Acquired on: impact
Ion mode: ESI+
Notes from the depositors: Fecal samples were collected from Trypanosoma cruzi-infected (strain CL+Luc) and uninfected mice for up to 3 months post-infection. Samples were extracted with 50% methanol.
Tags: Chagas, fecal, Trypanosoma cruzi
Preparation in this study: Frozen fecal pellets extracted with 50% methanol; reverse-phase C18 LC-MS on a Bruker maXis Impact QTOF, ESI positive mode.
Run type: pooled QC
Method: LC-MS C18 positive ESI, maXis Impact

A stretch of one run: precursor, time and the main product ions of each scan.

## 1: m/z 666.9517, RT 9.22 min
Mz: 87.050; rel: 100 / Mz: 99.085; rel: 15 / Mz: 115.080; rel: 17 / Mz: 117.096; rel: 28 / Mz: 157.127; rel: 11 / Mz: 175.138; rel: 11 /
Mz: 203.131; rel: 26 / Mz: 233.178; rel: 13 / Mz: 261.170; rel: 11 / Mz: 418.255; rel: 10 / Mz: 438.281; rel: 14 / Mz: 591.387; rel: 9 /
Mz: 646.427; rel: 17 / Mz: 646.926; rel: 16 / Mz: 648.688; rel: 12 / Mz: 664.434; rel: 17 / Mz: 665.438; rel: 12

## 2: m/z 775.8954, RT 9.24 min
Mz: 87.049; rel: 28 / Mz: 99.086; rel: 37 / Mz: 108.092; rel: 26 / Mz: 117.097; rel: 100 / Mz: 157.126; rel: 26 / Mz: 175.136; rel: 83 /
Mz: 179.122; rel: 28 / Mz: 233.179; rel: 30 / Mz: 373.242; rel: 27 / Mz: 380.244; rel: 28 / Mz: 402.266; rel: 44 / Mz: 402.765; rel: 37 /
Mz: 409.272; rel: 44 / Mz: 431.280; rel: 41 / Mz: 431.784; rel: 31 / Mz: 438.291; rel: 37 / Mz: 447.299; rel: 31 / Mz: 460.301; rel: 35 /
Mz: 460.806; rel: 32 / Mz: 467.313; rel: 52 / Mz: 467.811; rel: 28 / Mz: 489.323; rel: 34 / Mz: 489.824; rel: 25 / Mz: 491.316; rel: 40 /
Mz: 505.333; rel: 31 / Mz: 518.346; rel: 49 / Mz: 518.846; rel: 26 / Mz: 525.353; rel: 35 / Mz: 549.360; rel: 25 / Mz: 563.375; rel: 37 /
Mz: 576.388; rel: 43 / Mz: 621.414; rel: 28 / Mz: 679.456; rel: 33 / Mz: 693.998; rel: 42 / Mz: 723.480; rel: 25 / Mz: 737.503; rel: 39

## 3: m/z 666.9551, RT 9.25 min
Mz: 87.050; rel: 100 / Mz: 115.082; rel: 10 / Mz: 117.096; rel: 23 / Mz: 145.093; rel: 10 / Mz: 175.136; rel: 18 / Mz: 203.130; rel: 23 /
Mz: 233.175; rel: 12 / Mz: 261.175; rel: 16 / Mz: 319.218; rel: 9 / Mz: 351.233; rel: 11 / Mz: 418.256; rel: 9 / Mz: 429.286; rel: 10 /
Mz: 453.303; rel: 8 / Mz: 505.329; rel: 10 / Mz: 533.337; rel: 9 / Mz: 646.435; rel: 21 / Mz: 646.925; rel: 16 / Mz: 663.449; rel: 8

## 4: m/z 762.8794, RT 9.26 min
Mz: 87.050; rel: 33 / Mz: 99.085; rel: 25 / Mz: 108.091; rel: 47 / Mz: 115.080; rel: 43 / Mz: 117.096; rel: 100 / Mz: 157.108; rel: 24 /
Mz: 157.126; rel: 40 / Mz: 175.137; rel: 62 / Mz: 186.129; rel: 34 / Mz: 215.152; rel: 33 / Mz: 233.180; rel: 24 / Mz: 313.199; rel: 27 /
Mz: 351.228; rel: 22 / Mz: 380.253; rel: 33 / Mz: 380.752; rel: 21 / Mz: 389.254; rel: 49 / Mz: 409.270; rel: 68 / Mz: 409.765; rel: 23 /
Mz: 438.291; rel: 58 / Mz: 438.796; rel: 34 / Mz: 447.294; rel: 61 / Mz: 467.316; rel: 42 / Mz: 467.811; rel: 35 / Mz: 496.332; rel: 45 /
Mz: 496.829; rel: 29 / Mz: 505.340; rel: 54 / Mz: 506.341; rel: 23 / Mz: 525.352; rel: 41 / Mz: 525.853; rel: 22 / Mz: 554.371; rel: 23 /
Mz: 554.877; rel: 22 / Mz: 563.379; rel: 35 / Mz: 583.390; rel: 24 / Mz: 621.419; rel: 54 / Mz: 679.461; rel: 46 / Mz: 737.506; rel: 61

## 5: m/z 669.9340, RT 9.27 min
Mz: 87.049; rel: 22 / Mz: 108.092; rel: 2 / Mz: 117.096; rel: 3 / Mz: 145.092; rel: 3 / Mz: 195.154; rel: 2 / Mz: 233.174; rel: 3 /
Mz: 261.169; rel: 4 / Mz: 262.179; rel: 2 / Mz: 313.200; rel: 2 / Mz: 351.223; rel: 2 / Mz: 417.254; rel: 3 / Mz: 475.286; rel: 3 /
Mz: 482.324; rel: 3 / Mz: 591.370; rel: 2 / Mz: 628.405; rel: 2 / Mz: 646.430; rel: 6 / Mz: 646.923; rel: 4 / Mz: 647.432; rel: 3 /
Mz: 649.419; rel: 3 / Mz: 669.934; rel: 100

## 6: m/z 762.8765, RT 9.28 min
Mz: 87.050; rel: 24 / Mz: 99.086; rel: 30 / Mz: 108.092; rel: 24 / Mz: 117.096; rel: 100 / Mz: 157.128; rel: 34 / Mz: 175.137; rel: 87 /
Mz: 186.129; rel: 49 / Mz: 215.149; rel: 22 / Mz: 233.179; rel: 24 / Mz: 291.222; rel: 19 / Mz: 313.201; rel: 20 / Mz: 351.228; rel: 27 /
Mz: 380.250; rel: 27 / Mz: 380.751; rel: 21 / Mz: 389.253; rel: 37 / Mz: 409.270; rel: 47 / Mz: 409.776; rel: 21 / Mz: 438.290; rel: 62 /
Mz: 438.792; rel: 27 / Mz: 447.295; rel: 63 / Mz: 467.311; rel: 52 / Mz: 467.813; rel: 25 / Mz: 496.332; rel: 52 / Mz: 496.835; rel: 33 /
Mz: 505.338; rel: 59 / Mz: 506.341; rel: 19 / Mz: 525.356; rel: 39 / Mz: 554.879; rel: 26 / Mz: 563.374; rel: 50 / Mz: 564.374; rel: 18 /
Mz: 583.401; rel: 27 / Mz: 612.416; rel: 24 / Mz: 621.418; rel: 55 / Mz: 670.460; rel: 17 / Mz: 679.464; rel: 39 / Mz: 737.498; rel: 51

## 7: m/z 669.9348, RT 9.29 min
Mz: 87.049; rel: 27 / Mz: 99.086; rel: 3 / Mz: 117.095; rel: 12 / Mz: 157.125; rel: 3 / Mz: 175.136; rel: 6 / Mz: 177.119; rel: 3 /
Mz: 184.890; rel: 3 / Mz: 203.134; rel: 5 / Mz: 261.173; rel: 3 / Mz: 366.238; rel: 3 / Mz: 417.254; rel: 3 / Mz: 460.814; rel: 3 /
Mz: 476.293; rel: 4 / Mz: 482.318; rel: 5 / Mz: 533.346; rel: 3 / Mz: 646.426; rel: 10 / Mz: 651.441; rel: 4 / Mz: 667.427; rel: 3 /
Mz: 669.934; rel: 100

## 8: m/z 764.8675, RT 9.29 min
Mz: 87.050; rel: 8 / Mz: 99.084; rel: 15 / Mz: 115.080; rel: 8 / Mz: 117.096; rel: 22 / Mz: 157.126; rel: 10 / Mz: 175.138; rel: 20 /
Mz: 186.130; rel: 9 / Mz: 233.178; rel: 12 / Mz: 313.201; rel: 7 / Mz: 351.227; rel: 9 / Mz: 371.243; rel: 10 / Mz: 380.249; rel: 13 /
Mz: 389.254; rel: 19 / Mz: 409.267; rel: 24 / Mz: 409.774; rel: 12 / Mz: 438.289; rel: 28 / Mz: 438.790; rel: 12 / Mz: 447.294; rel: 20 /
Mz: 467.310; rel: 20 / Mz: 467.811; rel: 12 / Mz: 496.331; rel: 22 / Mz: 496.837; rel: 13 / Mz: 505.334; rel: 19 / Mz: 525.354; rel: 15 /
Mz: 525.853; rel: 10 / Mz: 554.374; rel: 17 / Mz: 554.872; rel: 8 / Mz: 563.375; rel: 22 / Mz: 583.396; rel: 11 / Mz: 583.892; rel: 8 /
Mz: 612.420; rel: 7 / Mz: 621.419; rel: 16 / Mz: 679.461; rel: 15 / Mz: 737.503; rel: 15 / Mz: 738.506; rel: 10 / Mz: 764.861; rel: 100

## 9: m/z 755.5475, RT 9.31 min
Mz: 87.049; rel: 15 / Mz: 99.085; rel: 33 / Mz: 108.091; rel: 23 / Mz: 115.080; rel: 22 / Mz: 117.096; rel: 100 / Mz: 157.110; rel: 25 /
Mz: 157.127; rel: 46 / Mz: 175.138; rel: 79 / Mz: 186.127; rel: 26 / Mz: 215.151; rel: 25 / Mz: 233.179; rel: 43 / Mz: 331.211; rel: 15 /
Mz: 351.231; rel: 21 / Mz: 371.242; rel: 29 / Mz: 380.246; rel: 24 / Mz: 380.751; rel: 16 / Mz: 389.252; rel: 25 / Mz: 409.270; rel: 33 /
Mz: 438.293; rel: 46 / Mz: 438.799; rel: 15 / Mz: 447.295; rel: 53 / Mz: 467.315; rel: 44 / Mz: 496.331; rel: 50 / Mz: 496.833; rel: 15 /
Mz: 505.341; rel: 37 / Mz: 506.339; rel: 18 / Mz: 525.354; rel: 32 / Mz: 554.372; rel: 20 / Mz: 554.882; rel: 19 / Mz: 563.381; rel: 38 /
Mz: 583.896; rel: 15 / Mz: 621.416; rel: 23 / Mz: 679.461; rel: 25 / Mz: 711.959; rel: 96 / Mz: 713.956; rel: 31 / Mz: 737.502; rel: 25

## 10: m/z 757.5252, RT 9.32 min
Mz: 81.037; rel: 5 / Mz: 87.050; rel: 6 / Mz: 99.087; rel: 8 / Mz: 115.081; rel: 5 / Mz: 117.095; rel: 21 / Mz: 157.107; rel: 6 /
Mz: 157.126; rel: 14 / Mz: 175.137; rel: 25 / Mz: 186.129; rel: 13 / Mz: 233.178; rel: 13 / Mz: 291.219; rel: 7 / Mz: 351.229; rel: 7 /
Mz: 371.244; rel: 8 / Mz: 380.253; rel: 6 / Mz: 389.255; rel: 11 / Mz: 409.266; rel: 17 / Mz: 438.292; rel: 13 / Mz: 438.794; rel: 5 /
Mz: 447.296; rel: 17 / Mz: 467.314; rel: 10 / Mz: 496.335; rel: 7 / Mz: 496.835; rel: 6 / Mz: 505.339; rel: 16 / Mz: 525.355; rel: 10 /
Mz: 525.855; rel: 7 / Mz: 554.376; rel: 9 / Mz: 563.377; rel: 12 / Mz: 564.382; rel: 5 / Mz: 583.397; rel: 5 / Mz: 621.419; rel: 11 /
Mz: 679.462; rel: 13 / Mz: 711.962; rel: 8 / Mz: 713.958; rel: 5 / Mz: 737.506; rel: 13 / Mz: 754.754; rel: 5 / Mz: 757.520; rel: 100

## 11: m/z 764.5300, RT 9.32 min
Mz: 99.086; rel: 6 / Mz: 108.091; rel: 6 / Mz: 115.080; rel: 7 / Mz: 117.096; rel: 15 / Mz: 157.107; rel: 5 / Mz: 157.127; rel: 9 /
Mz: 175.136; rel: 12 / Mz: 186.128; rel: 10 / Mz: 233.177; rel: 10 / Mz: 291.221; rel: 5 / Mz: 313.201; rel: 7 / Mz: 371.242; rel: 6 /
Mz: 380.249; rel: 8 / Mz: 389.253; rel: 11 / Mz: 409.270; rel: 16 / Mz: 438.293; rel: 17 / Mz: 438.791; rel: 5 / Mz: 447.295; rel: 10 /
Mz: 467.311; rel: 20 / Mz: 467.810; rel: 9 / Mz: 496.333; rel: 16 / Mz: 496.833; rel: 7 / Mz: 505.333; rel: 11 / Mz: 525.356; rel: 6 /
Mz: 525.850; rel: 6 / Mz: 554.370; rel: 7 / Mz: 554.876; rel: 5 / Mz: 563.378; rel: 8 / Mz: 583.396; rel: 7 / Mz: 612.910; rel: 5 /
Mz: 621.417; rel: 14 / Mz: 641.440; rel: 5 / Mz: 679.459; rel: 12 / Mz: 737.503; rel: 12 / Mz: 738.503; rel: 6 / Mz: 764.528; rel: 100

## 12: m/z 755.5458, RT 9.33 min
Mz: 87.049; rel: 20 / Mz: 99.086; rel: 21 / Mz: 108.090; rel: 13 / Mz: 115.080; rel: 20 / Mz: 117.096; rel: 100 / Mz: 157.126; rel: 25 /
Mz: 175.138; rel: 72 / Mz: 186.129; rel: 30 / Mz: 215.150; rel: 20 / Mz: 233.178; rel: 45 / Mz: 244.168; rel: 17 / Mz: 291.224; rel: 14 /
Mz: 313.202; rel: 21 / Mz: 331.213; rel: 12 / Mz: 351.227; rel: 15 / Mz: 371.242; rel: 22 / Mz: 380.248; rel: 13 / Mz: 389.251; rel: 27 /
Mz: 409.269; rel: 26 / Mz: 438.289; rel: 19 / Mz: 438.789; rel: 23 / Mz: 447.294; rel: 38 / Mz: 467.310; rel: 20 / Mz: 467.813; rel: 19 /
Mz: 487.325; rel: 12 / Mz: 496.331; rel: 27 / Mz: 505.339; rel: 24 / Mz: 525.353; rel: 23 / Mz: 554.369; rel: 15 / Mz: 563.380; rel: 34 /
Mz: 612.419; rel: 13 / Mz: 621.421; rel: 32 / Mz: 679.468; rel: 29 / Mz: 711.959; rel: 81 / Mz: 713.957; rel: 18 / Mz: 737.500; rel: 24

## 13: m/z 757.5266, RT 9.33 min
Mz: 99.086; rel: 7 / Mz: 108.091; rel: 7 / Mz: 117.096; rel: 33 / Mz: 157.108; rel: 7 / Mz: 157.127; rel: 11 / Mz: 175.137; rel: 22 /
Mz: 186.129; rel: 12 / Mz: 215.148; rel: 9 / Mz: 233.178; rel: 13 / Mz: 291.221; rel: 7 / Mz: 331.211; rel: 7 / Mz: 351.224; rel: 7 /
Mz: 371.241; rel: 6 / Mz: 380.250; rel: 8 / Mz: 389.254; rel: 13 / Mz: 409.273; rel: 7 / Mz: 429.280; rel: 5 / Mz: 438.291; rel: 17 /
Mz: 438.792; rel: 6 / Mz: 447.295; rel: 20 / Mz: 467.315; rel: 13 / Mz: 467.807; rel: 8 / Mz: 496.331; rel: 11 / Mz: 496.835; rel: 5 /
Mz: 505.336; rel: 14 / Mz: 525.352; rel: 8 / Mz: 554.371; rel: 8 / Mz: 563.380; rel: 15 / Mz: 583.391; rel: 6 / Mz: 621.419; rel: 13 /
Mz: 679.457; rel: 13 / Mz: 711.959; rel: 8 / Mz: 713.952; rel: 7 / Mz: 737.499; rel: 14 / Mz: 755.256; rel: 5 / Mz: 757.520; rel: 100

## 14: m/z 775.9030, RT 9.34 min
Mz: 99.086; rel: 53 / Mz: 115.079; rel: 50 / Mz: 117.097; rel: 92 / Mz: 157.127; rel: 65 / Mz: 175.138; rel: 100 / Mz: 179.121; rel: 37 /
Mz: 233.179; rel: 57 / Mz: 375.233; rel: 36 / Mz: 402.260; rel: 50 / Mz: 409.271; rel: 56 / Mz: 431.281; rel: 67 / Mz: 433.276; rel: 43 /
Mz: 438.288; rel: 58 / Mz: 447.294; rel: 67 / Mz: 460.303; rel: 59 / Mz: 460.804; rel: 36 / Mz: 467.311; rel: 89 / Mz: 467.815; rel: 48 /
Mz: 489.828; rel: 49 / Mz: 491.326; rel: 39 / Mz: 496.331; rel: 54 / Mz: 518.346; rel: 50 / Mz: 525.352; rel: 39 / Mz: 547.365; rel: 48 /
Mz: 549.366; rel: 38 / Mz: 554.376; rel: 36 / Mz: 554.878; rel: 53 / Mz: 563.375; rel: 41 / Mz: 583.393; rel: 36 / Mz: 605.408; rel: 38 /
Mz: 607.402; rel: 65 / Mz: 621.420; rel: 37 / Mz: 665.450; rel: 40 / Mz: 679.457; rel: 39 / Mz: 693.991; rel: 39 / Mz: 737.501; rel: 42

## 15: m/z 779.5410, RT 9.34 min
Mz: 99.086; rel: 14 / Mz: 115.079; rel: 9 / Mz: 117.096; rel: 24 / Mz: 157.127; rel: 7 / Mz: 175.136; rel: 13 / Mz: 179.119; rel: 8 /
Mz: 244.168; rel: 7 / Mz: 373.237; rel: 8 / Mz: 380.249; rel: 7 / Mz: 389.255; rel: 9 / Mz: 402.264; rel: 8 / Mz: 409.271; rel: 15 /
Mz: 431.285; rel: 10 / Mz: 433.280; rel: 8 / Mz: 438.290; rel: 14 / Mz: 438.790; rel: 9 / Mz: 447.292; rel: 8 / Mz: 460.303; rel: 9 /
Mz: 460.806; rel: 10 / Mz: 467.313; rel: 17 / Mz: 489.325; rel: 11 / Mz: 491.324; rel: 9 / Mz: 496.330; rel: 13 / Mz: 518.345; rel: 15 /
Mz: 525.354; rel: 13 / Mz: 547.863; rel: 8 / Mz: 554.375; rel: 8 / Mz: 554.875; rel: 8 / Mz: 563.378; rel: 10 / Mz: 583.400; rel: 9 /
Mz: 621.421; rel: 10 / Mz: 679.466; rel: 9 / Mz: 693.996; rel: 11 / Mz: 723.493; rel: 9 / Mz: 737.501; rel: 8 / Mz: 779.541; rel: 100

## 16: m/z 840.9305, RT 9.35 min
Mz: 99.086; rel: 59 / Mz: 108.092; rel: 36 / Mz: 115.081; rel: 31 / Mz: 117.097; rel: 100 / Mz: 157.126; rel: 61 / Mz: 175.137; rel: 62 /
Mz: 186.127; rel: 34 / Mz: 215.165; rel: 22 / Mz: 233.179; rel: 69 / Mz: 380.250; rel: 54 / Mz: 389.254; rel: 48 / Mz: 409.268; rel: 48 /
Mz: 438.293; rel: 52 / Mz: 439.290; rel: 24 / Mz: 447.296; rel: 50 / Mz: 467.308; rel: 48 / Mz: 467.816; rel: 38 / Mz: 475.307; rel: 22 /
Mz: 496.333; rel: 44 / Mz: 496.838; rel: 31 / Mz: 505.333; rel: 31 / Mz: 525.351; rel: 31 / Mz: 526.343; rel: 23 / Mz: 554.371; rel: 30 /
Mz: 555.360; rel: 38 / Mz: 563.374; rel: 44 / Mz: 583.394; rel: 30 / Mz: 583.893; rel: 27 / Mz: 584.389; rel: 24 / Mz: 612.415; rel: 35 /
Mz: 613.408; rel: 22 / Mz: 621.421; rel: 47 / Mz: 679.452; rel: 40 / Mz: 737.502; rel: 38 / Mz: 795.544; rel: 35 / Mz: 796.546; rel: 26

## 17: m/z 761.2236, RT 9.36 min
Mz: 99.086; rel: 13 / Mz: 108.092; rel: 11 / Mz: 115.081; rel: 12 / Mz: 117.096; rel: 32 / Mz: 157.107; rel: 10 / Mz: 175.136; rel: 27 /
Mz: 186.129; rel: 19 / Mz: 233.179; rel: 15 / Mz: 313.203; rel: 13 / Mz: 351.229; rel: 12 / Mz: 371.239; rel: 11 / Mz: 380.248; rel: 16 /
Mz: 380.750; rel: 10 / Mz: 389.253; rel: 20 / Mz: 409.269; rel: 27 / Mz: 409.773; rel: 12 / Mz: 438.289; rel: 28 / Mz: 438.790; rel: 12 /
Mz: 447.293; rel: 25 / Mz: 467.312; rel: 25 / Mz: 467.813; rel: 11 / Mz: 496.330; rel: 24 / Mz: 496.831; rel: 15 / Mz: 505.335; rel: 27 /
Mz: 525.352; rel: 25 / Mz: 525.855; rel: 14 / Mz: 554.373; rel: 19 / Mz: 563.375; rel: 20 / Mz: 583.393; rel: 13 / Mz: 621.420; rel: 16 /
Mz: 679.457; rel: 20 / Mz: 737.503; rel: 30 / Mz: 757.521; rel: 57 / Mz: 758.022; rel: 100 / Mz: 758.526; rel: 45 / Mz: 759.023; rel: 21

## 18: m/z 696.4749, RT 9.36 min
Mz: 87.049; rel: 64 / Mz: 89.065; rel: 13 / Mz: 108.090; rel: 15 / Mz: 115.081; rel: 11 / Mz: 117.095; rel: 47 / Mz: 157.126; rel: 16 /
Mz: 175.138; rel: 32 / Mz: 233.180; rel: 21 / Mz: 291.220; rel: 15 / Mz: 313.205; rel: 12 / Mz: 366.227; rel: 10 / Mz: 388.252; rel: 12 /
Mz: 409.272; rel: 12 / Mz: 409.771; rel: 12 / Mz: 438.288; rel: 19 / Mz: 440.272; rel: 15 / Mz: 460.307; rel: 16 / Mz: 467.310; rel: 14 /
Mz: 482.325; rel: 18 / Mz: 489.327; rel: 16 / Mz: 490.311; rel: 14 / Mz: 496.327; rel: 15 / Mz: 504.330; rel: 17 / Mz: 505.339; rel: 15 /
Mz: 512.329; rel: 12 / Mz: 533.348; rel: 12 / Mz: 554.377; rel: 13 / Mz: 569.375; rel: 12 / Mz: 583.414; rel: 11 / Mz: 593.394; rel: 10 /
Mz: 621.422; rel: 12 / Mz: 634.425; rel: 12 / Mz: 643.924; rel: 10 / Mz: 693.462; rel: 15 / Mz: 693.792; rel: 10 / Mz: 696.469; rel: 100

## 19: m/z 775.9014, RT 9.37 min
Mz: 87.050; rel: 50 / Mz: 99.086; rel: 36 / Mz: 115.081; rel: 44 / Mz: 117.096; rel: 100 / Mz: 157.126; rel: 62 / Mz: 175.137; rel: 77 /
Mz: 233.178; rel: 57 / Mz: 389.255; rel: 41 / Mz: 402.262; rel: 45 / Mz: 409.273; rel: 54 / Mz: 431.283; rel: 49 / Mz: 438.289; rel: 55 /
Mz: 438.793; rel: 35 / Mz: 447.295; rel: 60 / Mz: 460.303; rel: 64 / Mz: 467.311; rel: 57 / Mz: 489.326; rel: 49 / Mz: 491.321; rel: 36 /
Mz: 496.332; rel: 42 / Mz: 505.334; rel: 40 / Mz: 518.345; rel: 39 / Mz: 518.842; rel: 34 / Mz: 525.349; rel: 57 / Mz: 547.368; rel: 56 /
Mz: 554.378; rel: 34 / Mz: 554.874; rel: 45 / Mz: 563.374; rel: 33 / Mz: 605.409; rel: 34 / Mz: 607.406; rel: 35 / Mz: 621.418; rel: 55 /
Mz: 665.446; rel: 42 / Mz: 679.464; rel: 38 / Mz: 680.461; rel: 36 / Mz: 693.986; rel: 41 / Mz: 723.488; rel: 40 / Mz: 737.501; rel: 62

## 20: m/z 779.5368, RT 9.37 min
Mz: 87.049; rel: 6 / Mz: 99.086; rel: 8 / Mz: 117.096; rel: 16 / Mz: 157.125; rel: 8 / Mz: 175.137; rel: 8 / Mz: 186.131; rel: 7 /
Mz: 233.179; rel: 7 / Mz: 373.239; rel: 7 / Mz: 389.252; rel: 7 / Mz: 402.261; rel: 11 / Mz: 409.271; rel: 9 / Mz: 431.282; rel: 9 /
Mz: 433.281; rel: 8 / Mz: 438.292; rel: 11 / Mz: 438.793; rel: 6 / Mz: 447.299; rel: 7 / Mz: 460.300; rel: 8 / Mz: 460.806; rel: 8 /
Mz: 467.311; rel: 12 / Mz: 467.814; rel: 7 / Mz: 489.327; rel: 15 / Mz: 491.317; rel: 7 / Mz: 496.328; rel: 8 / Mz: 505.337; rel: 7 /
Mz: 518.346; rel: 7 / Mz: 518.850; rel: 6 / Mz: 525.353; rel: 7 / Mz: 547.359; rel: 8 / Mz: 549.360; rel: 8 / Mz: 554.371; rel: 6 /
Mz: 563.379; rel: 6 / Mz: 621.420; rel: 8 / Mz: 665.445; rel: 7 / Mz: 693.988; rel: 8 / Mz: 737.501; rel: 8 / Mz: 779.539; rel: 100

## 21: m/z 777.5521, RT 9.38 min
Mz: 87.050; rel: 58 / Mz: 99.086; rel: 44 / Mz: 115.080; rel: 46 / Mz: 117.095; rel: 100 / Mz: 157.128; rel: 37 / Mz: 175.136; rel: 96 /
Mz: 233.179; rel: 53 / Mz: 389.255; rel: 58 / Mz: 402.261; rel: 38 / Mz: 409.272; rel: 45 / Mz: 431.282; rel: 60 / Mz: 433.278; rel: 51 /
Mz: 438.291; rel: 55 / Mz: 438.798; rel: 33 / Mz: 447.295; rel: 61 / Mz: 460.304; rel: 61 / Mz: 460.803; rel: 36 / Mz: 467.310; rel: 65 /
Mz: 467.815; rel: 31 / Mz: 489.323; rel: 48 / Mz: 496.331; rel: 40 / Mz: 505.335; rel: 64 / Mz: 518.347; rel: 60 / Mz: 518.848; rel: 31 /
Mz: 525.356; rel: 33 / Mz: 525.857; rel: 32 / Mz: 547.364; rel: 35 / Mz: 549.366; rel: 40 / Mz: 576.384; rel: 34 / Mz: 583.391; rel: 31 /
Mz: 607.403; rel: 33 / Mz: 621.422; rel: 42 / Mz: 679.460; rel: 41 / Mz: 693.997; rel: 45 / Mz: 723.490; rel: 45 / Mz: 737.507; rel: 45

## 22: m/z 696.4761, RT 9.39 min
Mz: 81.038; rel: 9 / Mz: 87.050; rel: 100 / Mz: 108.091; rel: 12 / Mz: 115.080; rel: 14 / Mz: 117.096; rel: 51 / Mz: 145.092; rel: 11 /
Mz: 157.125; rel: 15 / Mz: 175.136; rel: 22 / Mz: 203.130; rel: 18 / Mz: 233.174; rel: 11 / Mz: 261.174; rel: 8 / Mz: 313.201; rel: 8 /
Mz: 371.242; rel: 10 / Mz: 380.243; rel: 9 / Mz: 405.251; rel: 9 / Mz: 424.268; rel: 9 / Mz: 431.287; rel: 9 / Mz: 483.301; rel: 9 /
Mz: 489.321; rel: 10 / Mz: 496.832; rel: 9 / Mz: 505.327; rel: 9 / Mz: 525.856; rel: 9 / Mz: 533.331; rel: 14 / Mz: 534.341; rel: 12 /
Mz: 576.385; rel: 10 / Mz: 634.429; rel: 9 / Mz: 675.452; rel: 21 / Mz: 675.952; rel: 19 / Mz: 676.461; rel: 14 / Mz: 696.470; rel: 72

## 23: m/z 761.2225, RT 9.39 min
Mz: 99.087; rel: 28 / Mz: 117.096; rel: 70 / Mz: 157.106; rel: 28 / Mz: 157.127; rel: 35 / Mz: 175.137; rel: 68 / Mz: 186.127; rel: 44 /
Mz: 233.178; rel: 43 / Mz: 313.201; rel: 29 / Mz: 380.248; rel: 44 / Mz: 380.750; rel: 24 / Mz: 389.253; rel: 63 / Mz: 409.268; rel: 75 /
Mz: 409.769; rel: 27 / Mz: 438.291; rel: 72 / Mz: 438.789; rel: 33 / Mz: 447.294; rel: 49 / Mz: 448.298; rel: 21 / Mz: 467.310; rel: 80 /
Mz: 467.812; rel: 38 / Mz: 496.331; rel: 61 / Mz: 496.833; rel: 45 / Mz: 505.334; rel: 48 / Mz: 525.353; rel: 50 / Mz: 525.852; rel: 41 /
Mz: 554.377; rel: 50 / Mz: 554.876; rel: 21 / Mz: 563.379; rel: 35 / Mz: 583.396; rel: 28 / Mz: 612.417; rel: 22 / Mz: 621.420; rel: 56 /
Mz: 679.464; rel: 65 / Mz: 737.500; rel: 41 / Mz: 757.521; rel: 93 / Mz: 758.022; rel: 100 / Mz: 758.529; rel: 48 / Mz: 759.021; rel: 29

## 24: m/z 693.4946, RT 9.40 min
Mz: 81.037; rel: 11 / Mz: 87.050; rel: 100 / Mz: 99.084; rel: 14 / Mz: 115.082; rel: 18 / Mz: 117.097; rel: 25 / Mz: 133.089; rel: 14 /
Mz: 145.089; rel: 15 / Mz: 157.109; rel: 10 / Mz: 157.127; rel: 12 / Mz: 175.138; rel: 20 / Mz: 186.128; rel: 13 / Mz: 203.133; rel: 17 /
Mz: 215.150; rel: 10 / Mz: 233.179; rel: 15 / Mz: 261.174; rel: 15 / Mz: 291.222; rel: 11 / Mz: 374.735; rel: 10 / Mz: 380.250; rel: 9 /
Mz: 417.251; rel: 11 / Mz: 418.250; rel: 9 / Mz: 438.293; rel: 16 / Mz: 445.287; rel: 9 / Mz: 447.294; rel: 17 / Mz: 512.328; rel: 10 /
Mz: 525.338; rel: 9 / Mz: 526.332; rel: 11 / Mz: 533.342; rel: 10 / Mz: 607.403; rel: 10 / Mz: 620.413; rel: 9 / Mz: 649.428; rel: 11 /
Mz: 671.447; rel: 9 / Mz: 675.459; rel: 15 / Mz: 675.942; rel: 11 / Mz: 691.479; rel: 18

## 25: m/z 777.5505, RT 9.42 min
Mz: 87.050; rel: 30 / Mz: 99.085; rel: 45 / Mz: 115.080; rel: 35 / Mz: 117.095; rel: 100 / Mz: 157.126; rel: 55 / Mz: 175.137; rel: 90 /
Mz: 233.179; rel: 48 / Mz: 373.239; rel: 32 / Mz: 380.249; rel: 55 / Mz: 389.252; rel: 47 / Mz: 402.268; rel: 35 / Mz: 409.271; rel: 36 /
Mz: 431.281; rel: 51 / Mz: 433.280; rel: 43 / Mz: 438.287; rel: 54 / Mz: 447.294; rel: 63 / Mz: 460.304; rel: 44 / Mz: 467.310; rel: 56 /
Mz: 489.324; rel: 42 / Mz: 491.324; rel: 26 / Mz: 496.331; rel: 34 / Mz: 496.837; rel: 28 / Mz: 505.338; rel: 50 / Mz: 518.344; rel: 47 /
Mz: 525.354; rel: 32 / Mz: 525.857; rel: 25 / Mz: 549.370; rel: 40 / Mz: 554.375; rel: 28 / Mz: 563.375; rel: 55 / Mz: 607.403; rel: 45 /
Mz: 621.419; rel: 45 / Mz: 665.448; rel: 34 / Mz: 679.463; rel: 39 / Mz: 693.989; rel: 35 / Mz: 723.489; rel: 36 / Mz: 737.503; rel: 57

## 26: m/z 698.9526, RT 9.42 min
Mz: 81.036; rel: 2 / Mz: 87.049; rel: 27 / Mz: 117.096; rel: 4 / Mz: 145.089; rel: 2 / Mz: 175.137; rel: 2 / Mz: 200.124; rel: 4 /
Mz: 203.131; rel: 4 / Mz: 233.183; rel: 3 / Mz: 261.172; rel: 4 / Mz: 417.251; rel: 5 / Mz: 438.287; rel: 2 / Mz: 475.293; rel: 3 /
Mz: 505.336; rel: 3 / Mz: 563.378; rel: 2 / Mz: 649.411; rel: 2 / Mz: 675.447; rel: 6 / Mz: 675.950; rel: 6 / Mz: 695.466; rel: 3 /
Mz: 695.726; rel: 4 / Mz: 695.966; rel: 22 / Mz: 696.220; rel: 26 / Mz: 696.470; rel: 25 / Mz: 696.639; rel: 2 / Mz: 696.721; rel: 11 /
Mz: 696.971; rel: 4 / Mz: 697.226; rel: 3 / Mz: 698.953; rel: 100

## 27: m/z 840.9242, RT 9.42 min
Mz: 87.050; rel: 41 / Mz: 99.085; rel: 53 / Mz: 108.089; rel: 39 / Mz: 115.080; rel: 68 / Mz: 117.097; rel: 100 / Mz: 157.127; rel: 70 /
Mz: 175.137; rel: 64 / Mz: 186.128; rel: 26 / Mz: 233.178; rel: 71 / Mz: 273.192; rel: 25 / Mz: 291.223; rel: 25 / Mz: 380.250; rel: 36 /
Mz: 409.275; rel: 41 / Mz: 438.290; rel: 78 / Mz: 438.793; rel: 35 / Mz: 447.296; rel: 35 / Mz: 467.311; rel: 63 / Mz: 467.814; rel: 40 /
Mz: 496.335; rel: 84 / Mz: 496.834; rel: 31 / Mz: 497.323; rel: 32 / Mz: 505.335; rel: 49 / Mz: 525.352; rel: 53 / Mz: 525.858; rel: 33 /
Mz: 526.345; rel: 40 / Mz: 554.373; rel: 56 / Mz: 554.871; rel: 26 / Mz: 555.368; rel: 38 / Mz: 583.395; rel: 32 / Mz: 583.888; rel: 28 /
Mz: 584.393; rel: 30 / Mz: 612.413; rel: 38 / Mz: 621.413; rel: 48 / Mz: 679.466; rel: 39 / Mz: 737.505; rel: 41 / Mz: 795.541; rel: 45

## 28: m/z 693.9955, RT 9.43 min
Mz: 81.040; rel: 14 / Mz: 87.049; rel: 100 / Mz: 88.053; rel: 11 / Mz: 115.079; rel: 23 / Mz: 117.096; rel: 46 / Mz: 133.090; rel: 19 /
Mz: 145.091; rel: 15 / Mz: 157.128; rel: 16 / Mz: 175.137; rel: 36 / Mz: 177.114; rel: 11 / Mz: 186.128; rel: 14 / Mz: 203.131; rel: 38 /
Mz: 233.178; rel: 24 / Mz: 255.157; rel: 12 / Mz: 380.249; rel: 12 / Mz: 402.263; rel: 14 / Mz: 409.275; rel: 14 / Mz: 419.260; rel: 17 /
Mz: 439.283; rel: 11 / Mz: 483.316; rel: 12 / Mz: 511.346; rel: 12 / Mz: 518.338; rel: 12 / Mz: 525.345; rel: 13 / Mz: 525.866; rel: 12 /
Mz: 562.875; rel: 11 / Mz: 583.395; rel: 13 / Mz: 612.917; rel: 11 / Mz: 649.411; rel: 15 / Mz: 675.453; rel: 13 / Mz: 675.960; rel: 20 /
Mz: 679.461; rel: 13 / Mz: 690.465; rel: 12 / Mz: 691.460; rel: 22 / Mz: 691.979; rel: 17 / Mz: 692.476; rel: 23

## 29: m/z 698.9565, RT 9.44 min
Mz: 81.037; rel: 2 / Mz: 87.049; rel: 20 / Mz: 88.053; rel: 2 / Mz: 115.080; rel: 4 / Mz: 117.096; rel: 6 / Mz: 145.091; rel: 3 /
Mz: 200.125; rel: 4 / Mz: 203.131; rel: 6 / Mz: 233.180; rel: 3 / Mz: 255.156; rel: 2 / Mz: 341.194; rel: 3 / Mz: 359.225; rel: 2 /
Mz: 417.246; rel: 4 / Mz: 475.291; rel: 2 / Mz: 496.829; rel: 2 / Mz: 505.322; rel: 3 / Mz: 525.359; rel: 2 / Mz: 533.340; rel: 3 /
Mz: 675.451; rel: 4 / Mz: 675.946; rel: 6 / Mz: 676.444; rel: 3 / Mz: 676.967; rel: 2 / Mz: 684.948; rel: 2 / Mz: 685.724; rel: 2 /
Mz: 685.964; rel: 3 / Mz: 695.457; rel: 3 / Mz: 695.721; rel: 6 / Mz: 695.971; rel: 30 / Mz: 696.222; rel: 35 / Mz: 696.467; rel: 32 /
Mz: 696.719; rel: 23 / Mz: 696.968; rel: 8 / Mz: 697.227; rel: 3 / Mz: 697.453; rel: 4 / Mz: 698.955; rel: 100

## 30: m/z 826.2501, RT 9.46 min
Mz: 81.035; rel: 15 / Mz: 87.049; rel: 38 / Mz: 99.085; rel: 38 / Mz: 108.090; rel: 27 / Mz: 115.080; rel: 38 / Mz: 117.096; rel: 100 /
Mz: 157.126; rel: 40 / Mz: 175.137; rel: 79 / Mz: 186.128; rel: 23 / Mz: 233.179; rel: 55 / Mz: 313.199; rel: 16 / Mz: 389.249; rel: 18 /
Mz: 405.249; rel: 17 / Mz: 409.275; rel: 19 / Mz: 446.282; rel: 19 / Mz: 447.297; rel: 36 / Mz: 453.297; rel: 16 / Mz: 467.318; rel: 24 /
Mz: 475.311; rel: 27 / Mz: 482.312; rel: 16 / Mz: 504.330; rel: 20 / Mz: 505.334; rel: 25 / Mz: 511.843; rel: 21 / Mz: 533.346; rel: 18 /
Mz: 562.367; rel: 18 / Mz: 563.376; rel: 19 / Mz: 569.385; rel: 19 / Mz: 579.375; rel: 21 / Mz: 591.396; rel: 16 / Mz: 620.413; rel: 17 /
Mz: 621.414; rel: 21 / Mz: 679.460; rel: 35 / Mz: 737.503; rel: 16 / Mz: 753.498; rel: 19 / Mz: 811.531; rel: 20 / Mz: 823.547; rel: 17
